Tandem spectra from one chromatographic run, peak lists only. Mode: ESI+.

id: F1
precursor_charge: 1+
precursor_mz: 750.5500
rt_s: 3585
MZ: [364.2392, 390.2583, 387.2595, 732.5651, 392.2614, 361.2525, 609.5426, 184.0203, 365.2631, 359.2401, 185.0384, 366.3026, 626.5684, 707.5709, 386.2602, 266.2310, 733.5422, 385.3472, 510.3068, 565.5806, 186.0375, 388.2026]
height: [100, 76, 44, 34, 26, 18, 16, 12, 7, 6, 4, 3, 3, 3, 2, 2, 2, 1, 1, 1, 1, 1]

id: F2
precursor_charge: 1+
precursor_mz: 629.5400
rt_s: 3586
MZ: [341.2821, 342.2884, 264.2419, 343.2954, 345.2459, 271.2581, 289.2203, 611.5840, 267.2094, 612.4571, 292.3573, 555.6342, 327.2727, 163.1094, 175.1048, 203.1480, 573.5139, 173.1424, 215.1203, 145.0428, 270.2210, 189.0919]
height: [100, 43, 40, 26, 26, 10, 8, 4, 4, 4, 4, 4, 3, 3, 3, 3, 3, 3, 3, 3, 2, 2]

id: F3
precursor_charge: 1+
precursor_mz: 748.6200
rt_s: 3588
MZ: [184.0081, 364.2423, 385.2665, 607.5620, 730.5319, 185.0110, 390.2643, 563.5297, 705.5425, 186.0048, 606.5665, 359.2372, 605.5939, 266.2291, 650.6402, 508.3703, 510.4533]
height: [100, 67, 26, 19, 12, 7, 5, 4, 3, 3, 2, 2, 2, 2, 1, 1, 1]

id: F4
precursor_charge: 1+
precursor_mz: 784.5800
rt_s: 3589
MZ: [184.0086, 725.5216, 724.5405, 392.2606, 643.6186, 601.5787, 390.2613, 766.6740, 446.3478, 393.2879, 599.4636, 184.9933, 767.5872, 448.3525, 420.3683, 600.6600, 726.6690, 749.6883, 511.5159, 577.6348, 621.6874, 528.4103]
height: [100, 46, 13, 12, 8, 8, 8, 6, 6, 6, 5, 5, 4, 2, 2, 2, 2, 2, 2, 2, 2, 2]

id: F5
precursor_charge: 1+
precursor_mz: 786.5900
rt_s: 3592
MZ: [183.9862, 392.2376, 395.3183, 448.3210, 768.6170, 420.2759, 474.3436, 364.2266, 392.8433, 339.2461, 423.3446, 645.6101, 367.2656, 390.2594, 601.4951, 294.2692, 184.9873, 726.6243, 522.3724, 504.3126, 727.6041, 313.2221]
height: [100, 94, 33, 30, 21, 18, 13, 9, 5, 5, 4, 4, 4, 3, 2, 2, 2, 2, 1, 1, 1, 1]

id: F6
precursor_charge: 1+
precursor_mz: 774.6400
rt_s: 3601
MZ: [184.0316, 633.5900, 390.2801, 731.5308, 184.8496, 385.2585, 589.5718, 756.6381, 510.4511, 732.5806]
height: [100, 17, 13, 9, 4, 4, 3, 2, 1, 1]

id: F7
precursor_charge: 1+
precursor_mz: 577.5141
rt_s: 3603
MZ: [577.5214, 265.1997, 239.1836, 321.2230, 503.4833, 247.1837, 465.3285, 237.1440, 559.4764, 569.1066, 135.0371, 341.3046, 165.1490, 151.0809, 149.0299, 221.1809, 137.0573, 163.1668, 121.0197, 521.5054, 267.2405, 313.2740]
height: [100, 29, 15, 9, 7, 5, 4, 3, 3, 3, 2, 2, 2, 2, 2, 2, 2, 2, 1, 1, 1, 1]

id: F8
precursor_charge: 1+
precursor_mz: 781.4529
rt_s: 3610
MZ: [407.3895, 389.3801, 764.3237, 656.6486, 339.9758, 657.6448, 721.4916, 183.9661, 722.5240, 640.5671, 392.3055, 393.2785, 420.2886, 421.3464, 390.3769, 762.6238, 627.6558, 639.5654, 737.6104, 293.2542, 305.3772, 291.2847]
height: [100, 43, 32, 16, 15, 12, 7, 5, 4, 4, 4, 3, 3, 2, 2, 2, 2, 2, 1, 1, 1, 1]

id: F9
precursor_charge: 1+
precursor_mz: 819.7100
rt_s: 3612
MZ: [184.0311, 185.0065, 801.7629, 185.9940, 634.6186, 800.8846, 760.5765, 463.2759, 678.6494, 761.5473]
height: [100, 25, 11, 8, 7, 4, 3, 3, 2, 1]

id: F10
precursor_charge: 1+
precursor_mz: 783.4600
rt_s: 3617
MZ: [723.4994, 724.5199, 407.3951, 409.3942, 184.0025, 408.3996, 766.4396, 389.3843, 391.3857, 599.4915, 390.3784, 600.5327, 765.7556, 341.9783, 339.9593, 340.9572, 185.0289, 642.5910, 658.6711, 764.7970, 739.5924, 392.2633]
height: [100, 59, 57, 56, 51, 36, 32, 21, 20, 16, 13, 11, 9, 9, 8, 5, 4, 4, 3, 2, 2, 1]

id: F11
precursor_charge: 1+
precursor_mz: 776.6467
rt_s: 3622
MZ: [184.0117, 392.2734, 591.5647, 385.2529, 390.2623, 758.5756, 577.5494, 635.5837, 387.2714, 185.0013, 733.5912, 652.5941, 759.4695, 186.0715, 391.2656, 294.2982, 663.4658, 508.3484, 653.5596]
height: [100, 62, 31, 21, 18, 13, 12, 10, 6, 5, 3, 3, 2, 2, 2, 2, 1, 1, 1]

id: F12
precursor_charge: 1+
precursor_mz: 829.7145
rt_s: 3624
MZ: [184.0128, 688.6632, 811.7213, 630.5778, 185.0081, 667.7581, 771.5839, 770.5649, 687.6697, 644.7053, 573.5665, 629.5346]
height: [100, 25, 22, 6, 5, 5, 3, 2, 2, 1, 1, 1]

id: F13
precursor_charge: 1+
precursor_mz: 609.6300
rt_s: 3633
MZ: [268.2979, 591.6218, 269.3010, 341.3579, 340.3546, 286.3080, 287.3117, 590.6185, 97.1005, 95.0849, 111.1159, 109.1004, 123.1159, 96.0881, 98.1036]
height: [100, 73, 73, 29, 28, 15, 11, 6, 5, 3, 3, 2, 1, 1, 1]

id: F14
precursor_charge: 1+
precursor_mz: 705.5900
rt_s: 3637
MZ: [184.0223, 579.3698, 687.5870, 184.9897, 185.9866, 564.6003, 453.2546, 393.2417]
height: [100, 17, 10, 6, 2, 2, 1, 1]

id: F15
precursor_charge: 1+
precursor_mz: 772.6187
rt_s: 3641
MZ: [183.9912, 631.5955, 729.4945, 754.5809, 713.4862, 504.3295, 184.8893, 194.8974, 434.2414, 600.5956, 730.5169, 578.6166, 755.6196, 649.5689, 460.3608, 459.2616, 378.3104, 392.3502]
height: [100, 18, 15, 3, 3, 3, 3, 2, 2, 2, 2, 2, 2, 2, 1, 1, 1, 1]

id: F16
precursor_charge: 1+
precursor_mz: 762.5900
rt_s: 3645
MZ: [184.0085, 577.5551, 185.0199, 621.6215, 186.0120, 378.2707, 744.7722, 385.2391, 505.4419]
height: [100, 30, 20, 11, 8, 2, 1, 1, 1]

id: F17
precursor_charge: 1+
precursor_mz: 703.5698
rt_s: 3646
MZ: [184.0505, 685.5667, 364.2501, 365.2585, 340.2646, 339.2753, 605.5795, 686.2905]
height: [100, 19, 12, 12, 4, 2, 1, 1]

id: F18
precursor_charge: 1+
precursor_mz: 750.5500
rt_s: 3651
MZ: [364.2328, 390.2699, 387.2927, 732.5768, 392.3030, 361.2554, 609.5730, 184.0186, 365.2378, 359.2376, 707.5830, 626.5502, 266.3311, 366.3286, 185.0215, 386.2640, 493.4586, 565.6264, 733.6399, 186.0352, 510.4922, 292.3011]
height: [100, 75, 45, 33, 27, 19, 15, 11, 8, 7, 4, 3, 3, 2, 2, 2, 2, 2, 1, 1, 1, 1]

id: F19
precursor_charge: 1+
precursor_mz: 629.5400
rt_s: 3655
MZ: [341.2703, 342.2775, 343.2538, 345.2391, 271.2047, 289.2050, 267.1829, 611.6292, 555.5366, 264.2786, 327.1497, 203.1634, 612.6346, 163.0523, 270.1866, 269.2224, 395.2919, 201.1056, 173.0742, 177.0853, 205.1509, 573.3691]
height: [100, 41, 26, 24, 9, 7, 5, 4, 4, 3, 3, 3, 3, 3, 3, 3, 2, 2, 2, 2, 2, 2]

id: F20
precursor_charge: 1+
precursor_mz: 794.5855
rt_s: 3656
MZ: [183.9713, 653.5425, 735.5198, 614.7229, 523.4393, 794.5790, 738.5645, 264.2047, 549.4664, 521.4282, 652.6948, 632.6547, 776.5370, 184.9013, 609.6050, 495.4330, 777.6117, 535.5067, 537.5418, 526.2879, 551.5028, 669.7133]
height: [100, 97, 24, 13, 12, 9, 6, 6, 6, 5, 4, 4, 4, 4, 3, 3, 3, 2, 2, 2, 2, 2]

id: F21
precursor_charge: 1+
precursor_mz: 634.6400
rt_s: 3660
MZ: [266.2827, 616.6343, 368.3861, 265.2701, 264.2668, 284.2931, 634.6439, 282.2777, 283.2806, 252.2670, 253.2704, 95.0850, 97.1007, 268.2981, 109.1006, 293.3017, 111.1160]
height: [100, 48, 33, 25, 20, 15, 6, 5, 4, 3, 3, 3, 2, 2, 1, 1, 1]

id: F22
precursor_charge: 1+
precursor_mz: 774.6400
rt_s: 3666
MZ: [184.0246, 390.2745, 633.5975, 731.5198, 385.2618, 756.5829, 589.5308, 185.0118, 732.5093, 651.6197, 757.6726, 510.4392, 606.6392]
height: [100, 17, 16, 12, 6, 4, 3, 2, 2, 1, 1, 1, 1]

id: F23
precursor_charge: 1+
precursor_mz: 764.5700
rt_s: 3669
MZ: [623.5207, 184.0192, 579.5621, 493.4496, 378.2367, 521.4655, 185.0064, 387.2396, 746.6945, 186.0361, 605.5776, 705.5598, 507.4496, 519.5325, 747.7192, 577.5867, 404.3894, 578.5809, 627.6333, 729.5733, 547.4626, 746.0081]
height: [100, 41, 30, 25, 23, 17, 12, 10, 9, 8, 7, 7, 7, 5, 5, 4, 4, 4, 4, 4, 4, 3]

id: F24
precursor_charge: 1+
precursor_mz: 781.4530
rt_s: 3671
MZ: [407.3707, 389.3654, 764.4382, 339.9690, 656.6413, 721.5141, 722.5078, 184.0059, 763.7361, 392.3337, 657.7084, 640.7023, 393.2878, 420.3159, 390.2867, 421.3563, 627.5513, 597.5554, 762.7528, 598.5653, 424.4810, 333.3128]
height: [100, 38, 28, 13, 9, 9, 7, 6, 6, 5, 5, 5, 4, 4, 3, 3, 2, 2, 2, 1, 1, 1]

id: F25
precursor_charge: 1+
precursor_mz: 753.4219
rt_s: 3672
MZ: [379.3313, 392.2488, 393.2631, 361.2875, 736.3694, 735.5905, 362.2234, 339.9515, 612.5529, 364.2255, 365.2083, 390.3165, 697.5950, 734.6299, 389.2622, 710.6007, 391.4597, 709.4797, 694.5121, 696.5686, 629.4819, 394.3004]
height: [100, 95, 87, 53, 40, 39, 23, 18, 18, 15, 13, 10, 8, 6, 6, 5, 5, 4, 4, 3, 3, 2]

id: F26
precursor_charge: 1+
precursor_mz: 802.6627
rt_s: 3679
MZ: [184.0361, 661.6709, 603.5795, 617.5662, 759.6404, 184.9441, 784.7608, 743.6143, 785.5905, 418.4080, 640.7247]
height: [100, 75, 11, 5, 5, 4, 3, 3, 2, 2, 1]

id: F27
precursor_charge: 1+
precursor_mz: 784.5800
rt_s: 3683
MZ: [184.0132, 725.5137, 724.5389, 392.3496, 601.4937, 643.6336, 446.3234, 766.5967, 767.5966, 599.5907, 184.9762, 741.5217, 390.2715, 393.3235, 697.6169, 408.4517, 630.6176, 577.5599, 207.9621, 511.4274, 395.3664, 726.6088]
height: [100, 49, 10, 6, 6, 6, 6, 5, 5, 4, 4, 4, 4, 2, 2, 2, 2, 2, 2, 2, 2, 1]

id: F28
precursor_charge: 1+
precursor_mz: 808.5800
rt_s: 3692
MZ: [749.5104, 183.9901, 537.5092, 625.5004, 750.5853, 628.6206, 448.3948, 765.6050, 667.7224, 549.4734, 535.4608, 790.6448, 791.6630, 420.3987, 184.8881, 654.7083, 392.2713, 646.6532, 563.6063, 577.6142, 551.5603, 623.6106]
height: [100, 90, 14, 14, 13, 9, 9, 9, 8, 8, 8, 8, 7, 6, 4, 4, 4, 4, 4, 3, 3, 3]

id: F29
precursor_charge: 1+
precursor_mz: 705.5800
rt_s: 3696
MZ: [183.9995, 687.6206, 579.3997, 184.9317, 564.6584, 185.9959, 453.1952]
height: [100, 15, 11, 7, 1, 1, 1]

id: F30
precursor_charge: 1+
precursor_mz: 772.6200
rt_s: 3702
MZ: [184.0333, 631.5570, 729.5045, 713.5440, 730.5752, 600.6059, 755.6222, 754.6621, 578.6387, 649.6140, 504.3690, 195.0979, 460.2312, 185.1076, 459.2273, 589.6681, 508.4553, 629.6406]
height: [100, 24, 19, 4, 3, 3, 3, 3, 3, 3, 2, 2, 2, 2, 2, 2, 1, 1]

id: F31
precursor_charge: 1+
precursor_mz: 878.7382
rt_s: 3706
MZ: [603.5253, 579.4766, 861.5992, 819.6281, 604.1956, 467.3133, 605.5059, 183.9843, 577.5381, 731.5981, 749.5735]
height: [100, 69, 16, 7, 4, 1, 1, 1, 1, 1, 1]

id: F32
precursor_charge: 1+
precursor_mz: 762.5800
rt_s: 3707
MZ: [184.0047, 577.5247, 185.0000, 621.6328, 186.0242, 762.5776, 519.5546, 491.4261, 378.2572, 744.5939, 578.2788, 745.6819, 385.2607, 465.4697, 505.4067]
height: [100, 38, 24, 21, 9, 5, 3, 2, 2, 2, 2, 2, 2, 1, 1]

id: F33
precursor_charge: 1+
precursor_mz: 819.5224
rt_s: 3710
MZ: [184.0031, 463.4423, 445.4473, 184.9929, 634.6976, 759.5291, 800.7410, 801.7581, 695.6407, 802.5552, 678.6616, 321.9280, 673.6440, 760.5722, 186.1240, 236.0932, 481.3780, 548.5239, 547.6198, 704.5507, 633.7456, 459.3972]
height: [100, 49, 25, 17, 16, 11, 9, 9, 9, 8, 7, 6, 6, 6, 3, 3, 3, 3, 2, 2, 2, 1]

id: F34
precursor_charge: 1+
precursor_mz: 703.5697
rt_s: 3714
MZ: [183.9834, 685.5757, 364.2438, 365.2329, 340.2704, 339.2621, 605.5270, 686.4542]
height: [100, 21, 14, 11, 4, 4, 2, 1]

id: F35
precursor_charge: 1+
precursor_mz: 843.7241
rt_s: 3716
MZ: [184.0052, 681.7286, 825.7205, 505.2327, 680.7552, 459.3061, 843.7201, 184.8772, 719.6495, 658.6451, 785.6081, 784.6654, 826.5959, 702.8229, 783.7562, 506.2977, 729.4985, 682.8453, 720.6595, 487.2435, 460.2940]
height: [100, 48, 38, 11, 7, 5, 4, 3, 3, 3, 3, 2, 2, 2, 2, 2, 1, 1, 1, 1, 1]

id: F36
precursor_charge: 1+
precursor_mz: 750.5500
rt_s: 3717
MZ: [364.2386, 390.2670, 387.2706, 732.5702, 392.2866, 507.4909, 609.6058, 479.3990, 361.2663, 493.4185, 359.2303, 365.2352, 184.0095, 733.6638, 707.5596, 626.5406, 521.5352, 505.4597, 535.5424, 533.5495, 366.2702, 451.4999]
height: [100, 78, 44, 33, 29, 18, 18, 17, 17, 14, 9, 6, 6, 4, 4, 3, 3, 3, 3, 2, 2, 2]

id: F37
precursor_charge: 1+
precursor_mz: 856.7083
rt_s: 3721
MZ: [184.0100, 715.6839, 601.4916, 575.4682, 599.5125, 839.6038, 797.5518, 838.7446, 281.0947, 580.5182, 769.4844, 581.4602, 592.5468, 796.6298, 184.8763, 579.5371, 578.5722, 770.5256, 673.5835, 556.4856, 582.4765, 798.5853]
height: [100, 21, 8, 5, 5, 4, 4, 4, 4, 4, 4, 3, 3, 3, 3, 3, 2, 1, 1, 1, 1, 1]

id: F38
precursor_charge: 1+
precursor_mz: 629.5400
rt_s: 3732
MZ: [341.2797, 342.2787, 343.2811, 345.2387, 271.1701, 289.2090, 267.1978, 555.6573, 264.2226, 612.4758, 611.5295, 203.1104, 270.2861, 327.3189, 163.1150, 175.0894, 573.5812, 346.3139, 187.0835, 205.1890, 145.0176, 173.1341]
height: [100, 43, 27, 26, 9, 7, 5, 4, 4, 4, 4, 4, 3, 3, 3, 3, 3, 2, 2, 2, 2, 2]

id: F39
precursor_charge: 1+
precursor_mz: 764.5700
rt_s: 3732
MZ: [184.0718, 185.0753, 186.0761, 187.0794, 102.1271, 623.4965, 493.4193, 124.9985, 109.1003, 387.2884, 123.1154, 95.0848, 605.5474]
height: [100, 23, 15, 4, 3, 3, 2, 1, 1, 1, 1, 1, 1]

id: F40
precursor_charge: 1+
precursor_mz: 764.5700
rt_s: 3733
MZ: [623.5419, 493.3965, 184.0279, 579.5687, 521.4703, 507.4584, 378.2923, 746.6391, 185.0671, 387.3460, 705.5684, 747.6931, 533.4420, 605.6608, 519.5292, 186.0909, 479.3978, 505.4329, 627.4327, 578.6766, 721.6188, 495.5669]
height: [100, 46, 42, 38, 33, 31, 27, 12, 10, 9, 9, 9, 9, 8, 8, 8, 7, 6, 5, 5, 5, 5]

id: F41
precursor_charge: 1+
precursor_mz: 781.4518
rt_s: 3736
MZ: [407.3797, 389.3648, 764.4413, 721.4675, 722.4999, 640.5951, 339.9504, 763.7645, 183.9984, 392.2799, 656.7186, 393.2436, 420.3882, 657.6357, 421.3300, 627.6163, 390.2213, 746.6708, 598.5638, 762.7679, 597.5953, 510.4220]
height: [100, 44, 31, 25, 24, 21, 17, 17, 15, 13, 13, 13, 10, 9, 8, 8, 5, 5, 5, 4, 3, 3]

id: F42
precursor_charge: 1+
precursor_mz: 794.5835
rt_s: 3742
MZ: [653.5549, 183.9812, 735.5293, 523.4607, 776.6265, 521.5493, 670.7630, 535.5238, 738.6987, 549.5258, 184.9590, 614.6198, 777.6653, 495.4905, 264.2968, 526.3559, 648.6841, 736.5505, 459.3041, 669.7012, 647.7401, 632.7517]
height: [100, 83, 29, 15, 7, 7, 7, 5, 4, 4, 4, 4, 3, 3, 3, 3, 2, 2, 2, 2, 2, 2]

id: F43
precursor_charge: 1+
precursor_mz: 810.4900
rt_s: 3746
MZ: [436.4764, 184.0312, 751.5587, 418.4501, 435.4431, 630.6735, 793.5214, 750.5605, 417.4835, 648.6731, 339.9956, 537.5215, 792.8427, 625.5690, 627.6797, 791.8514, 551.5597, 184.9686, 753.7437, 632.7269, 341.0850, 626.7164]
height: [100, 56, 44, 43, 33, 26, 20, 20, 15, 13, 12, 11, 11, 11, 7, 6, 6, 4, 3, 3, 3, 2]

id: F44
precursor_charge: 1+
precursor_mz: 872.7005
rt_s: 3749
MZ: [184.0172, 687.6263, 855.6641, 813.6992, 575.5027, 854.6814, 757.5955, 612.6600, 710.6768, 608.5225, 771.5434, 837.7475, 731.6703, 785.4894, 184.9685, 601.6318, 589.9514, 590.5943, 283.0371, 599.5188, 613.6503, 504.4435]
height: [100, 19, 7, 6, 5, 4, 4, 4, 3, 3, 3, 3, 3, 2, 2, 2, 2, 2, 2, 2, 1, 1]

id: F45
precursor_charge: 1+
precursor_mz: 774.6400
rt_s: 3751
MZ: [184.0015, 390.2542, 731.5200, 633.6109, 385.2541, 756.5639, 589.5635, 184.9127, 732.5919, 414.2817, 518.6094, 651.5618, 757.6254, 606.6578, 510.4636]
height: [100, 19, 16, 15, 7, 4, 4, 3, 3, 2, 2, 2, 1, 1, 1]

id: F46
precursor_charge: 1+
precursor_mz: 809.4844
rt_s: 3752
MZ: [435.4484, 417.4233, 792.4101, 339.9792, 750.5514, 749.5314, 184.1138, 291.3342]
height: [100, 41, 17, 11, 2, 2, 1, 1]

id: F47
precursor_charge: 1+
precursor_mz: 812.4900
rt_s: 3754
MZ: [627.5533, 436.4176, 184.0004, 418.4342, 438.4117, 795.5062, 437.4470, 435.4413, 752.5920, 794.8455, 753.6509, 207.9823, 725.6342, 605.6252, 649.6646, 419.5053, 420.3776, 474.3493, 714.6282, 631.6252, 341.9528, 628.5454]
height: [100, 29, 19, 14, 12, 10, 9, 9, 8, 6, 6, 6, 6, 5, 5, 5, 4, 4, 3, 3, 3, 3]

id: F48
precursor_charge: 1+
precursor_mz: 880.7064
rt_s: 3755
MZ: [184.0182, 739.6969, 821.6693, 579.5876, 621.5093, 605.6335, 607.5407, 604.5455, 863.7126, 581.5844, 793.5025, 862.7158, 594.6168, 580.5353, 578.4946, 286.9868, 577.6191, 603.7286, 820.6541, 606.5296, 822.6779, 283.0121]
height: [100, 21, 21, 19, 17, 16, 13, 12, 11, 8, 8, 6, 5, 5, 4, 4, 4, 3, 3, 3, 3, 2]

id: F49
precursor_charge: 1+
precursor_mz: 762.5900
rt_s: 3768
MZ: [184.0083, 577.5332, 184.9923, 621.6198, 186.0250, 378.3215, 744.5836, 719.4508, 497.4064, 578.3953]
height: [100, 45, 24, 12, 10, 3, 3, 1, 1, 1]

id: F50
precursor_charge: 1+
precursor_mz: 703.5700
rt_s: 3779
MZ: [184.0463, 685.5883, 364.2387, 365.2599, 340.3347, 339.3783, 605.5880]
height: [100, 20, 15, 13, 3, 2, 2]

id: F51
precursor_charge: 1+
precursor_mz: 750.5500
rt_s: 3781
MZ: [364.2457, 390.2517, 387.2851, 732.5514, 392.2604, 361.2703, 609.5347, 359.2315, 365.2297, 184.0178, 707.5266, 626.6335, 366.3378, 386.2587, 507.5286, 484.4044, 733.6592, 391.1140, 185.0404, 510.2914, 565.6260]
height: [100, 80, 41, 36, 26, 19, 16, 7, 6, 5, 4, 3, 2, 2, 2, 1, 1, 1, 1, 1, 1]

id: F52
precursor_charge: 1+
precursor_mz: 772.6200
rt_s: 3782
MZ: [184.0358, 631.5906, 729.5150, 600.6125, 755.6616, 754.6092, 578.6074, 649.6046, 730.5054, 194.9613, 713.4666, 504.3597, 508.4577, 460.3888, 185.0407, 459.2383, 434.2526, 433.2642, 629.6797, 186.0299]
height: [100, 22, 18, 3, 3, 3, 3, 2, 2, 2, 2, 2, 2, 2, 2, 1, 1, 1, 1, 1]

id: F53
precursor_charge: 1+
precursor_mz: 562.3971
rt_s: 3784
MZ: [544.6395, 545.5594, 280.3349, 543.9253, 527.3471, 475.2058, 279.2483, 528.6453, 165.1832, 526.5099, 464.6856, 340.7058, 516.4665, 404.3653, 263.2469, 281.3202, 426.4713, 488.4221, 311.2751, 405.4517, 467.1861, 261.1825]
height: [100, 46, 17, 13, 10, 10, 9, 8, 7, 7, 7, 6, 6, 6, 5, 5, 5, 5, 4, 4, 4, 4]

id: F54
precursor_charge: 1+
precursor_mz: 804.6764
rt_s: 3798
MZ: [183.9983, 605.5439, 745.4789, 663.6349, 619.5876, 533.4758, 420.3168, 746.4601, 786.4701, 547.4886, 787.6307, 621.4946, 385.3605, 561.4764, 184.9718, 507.5264, 761.6133, 535.5411, 418.3773, 566.4652, 606.4540, 339.2378]
height: [100, 97, 20, 11, 9, 7, 7, 5, 5, 5, 4, 3, 2, 2, 2, 2, 2, 2, 2, 2, 1, 1]

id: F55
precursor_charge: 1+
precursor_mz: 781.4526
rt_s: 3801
MZ: [407.3552, 389.3734, 764.5366, 722.4890, 721.4736, 640.6378, 763.7153, 510.5353, 392.2670, 393.2480, 339.9243, 183.9813, 509.4443, 420.3773, 627.5291, 390.3254, 656.6827, 522.3955, 421.2695, 536.5386, 597.5382, 508.4905]
height: [100, 47, 29, 23, 18, 17, 16, 16, 15, 14, 14, 11, 10, 9, 9, 7, 7, 6, 6, 6, 5, 4]

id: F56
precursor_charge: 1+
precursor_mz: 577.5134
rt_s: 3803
MZ: [577.5056, 265.1968, 239.1763, 321.2210, 247.1908, 503.4707, 237.2589, 149.0726, 135.0614, 559.5376, 569.0681, 521.4128, 151.0974, 123.0452, 341.3081, 313.2173, 137.0112, 267.2007, 221.1473, 165.1716, 163.1512, 303.3131]
height: [100, 26, 15, 9, 8, 5, 3, 3, 3, 3, 2, 2, 2, 2, 2, 2, 2, 2, 2, 1, 1, 1]

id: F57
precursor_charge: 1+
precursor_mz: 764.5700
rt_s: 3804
MZ: [184.0720, 185.0756, 186.0761, 493.4207, 521.4528, 519.4352, 121.1005, 109.1005, 623.4972, 102.1271, 95.0849, 135.1157, 285.2402, 187.0799, 313.2713, 123.1162, 491.4029, 387.2853, 467.4058, 495.4366, 124.9988, 257.2090]
height: [100, 21, 15, 7, 6, 3, 3, 3, 3, 3, 2, 2, 2, 2, 2, 2, 2, 2, 1, 1, 1, 1]

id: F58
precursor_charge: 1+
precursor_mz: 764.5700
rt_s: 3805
MZ: [493.4317, 521.4617, 623.5381, 183.9967, 519.4265, 507.4982, 467.4199, 579.5437, 495.4136, 549.5098, 378.2669, 491.4195, 577.5501, 547.4518, 747.6425, 465.4718, 746.7302, 523.5929, 387.3109, 185.0151, 605.6259, 186.0750]
height: [100, 83, 56, 28, 27, 24, 20, 19, 18, 16, 16, 13, 13, 13, 12, 9, 9, 8, 8, 7, 6, 6]

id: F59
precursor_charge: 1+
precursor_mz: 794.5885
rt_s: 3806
MZ: [653.5745, 184.0236, 523.4860, 735.5438, 521.4866, 549.4767, 535.4984, 495.4398, 551.5944, 537.4944, 776.5852, 738.7204, 522.4556, 614.7456, 509.6068, 777.6377, 670.6594, 652.7534, 526.2886, 609.6120, 648.6653, 647.7784]
height: [100, 87, 27, 21, 10, 10, 6, 5, 5, 5, 4, 4, 4, 4, 4, 4, 4, 3, 2, 2, 2, 2]

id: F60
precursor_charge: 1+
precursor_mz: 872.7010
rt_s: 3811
MZ: [184.0098, 687.7595, 813.6602, 855.7726, 854.9094, 601.6620, 612.5916, 771.5643, 608.6046, 504.5004, 575.6147, 599.6075, 591.6727, 590.5823, 184.9016, 757.5624, 785.5377, 689.6484, 837.5625, 551.5452, 283.0690, 235.9818]
height: [100, 15, 7, 7, 5, 5, 4, 4, 4, 4, 3, 3, 3, 3, 3, 2, 2, 2, 2, 2, 2, 2]

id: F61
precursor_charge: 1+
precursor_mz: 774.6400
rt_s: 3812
MZ: [184.0131, 390.2529, 731.4981, 633.6094, 385.2607, 756.5460, 589.5475, 732.5339, 185.0868, 757.6270, 651.6254, 414.3120, 510.4154, 606.6010, 634.5289]
height: [100, 22, 21, 16, 9, 5, 4, 3, 2, 2, 2, 2, 2, 1, 1]

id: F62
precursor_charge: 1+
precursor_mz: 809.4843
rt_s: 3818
MZ: [435.4028, 184.0024, 749.5109, 417.4036, 750.5383, 792.5765, 339.9633, 791.9341, 537.5379, 625.5322, 538.5925, 628.6904, 626.5997, 535.5560, 185.0303, 684.7269, 629.6203, 536.4548, 790.8314, 685.6754, 655.5612, 550.5626]
height: [100, 47, 45, 45, 30, 18, 12, 11, 8, 6, 6, 4, 4, 4, 3, 3, 3, 3, 3, 3, 2, 2]

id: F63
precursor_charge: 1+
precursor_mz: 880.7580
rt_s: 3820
MZ: [605.5602, 579.4756, 863.6016, 581.4919, 553.4358, 607.5280, 183.9942, 621.5039, 606.8080, 821.6367, 739.6663, 837.6867, 580.5073, 793.5267]
height: [100, 41, 23, 11, 11, 4, 4, 2, 2, 2, 2, 2, 1, 1]

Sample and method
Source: Homo sapiens
Instrument: LTQ Orbitrap Velos
Preparation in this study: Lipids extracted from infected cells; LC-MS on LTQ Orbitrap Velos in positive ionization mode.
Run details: time: 12 h post-infection; treatment: icSARS-CoV delta ORF6 mutant infection; strain: 2B4; material: cells; dose: MOI 5; method: lipidomics, positive ionization, LTQ Orbitrap Velos
Data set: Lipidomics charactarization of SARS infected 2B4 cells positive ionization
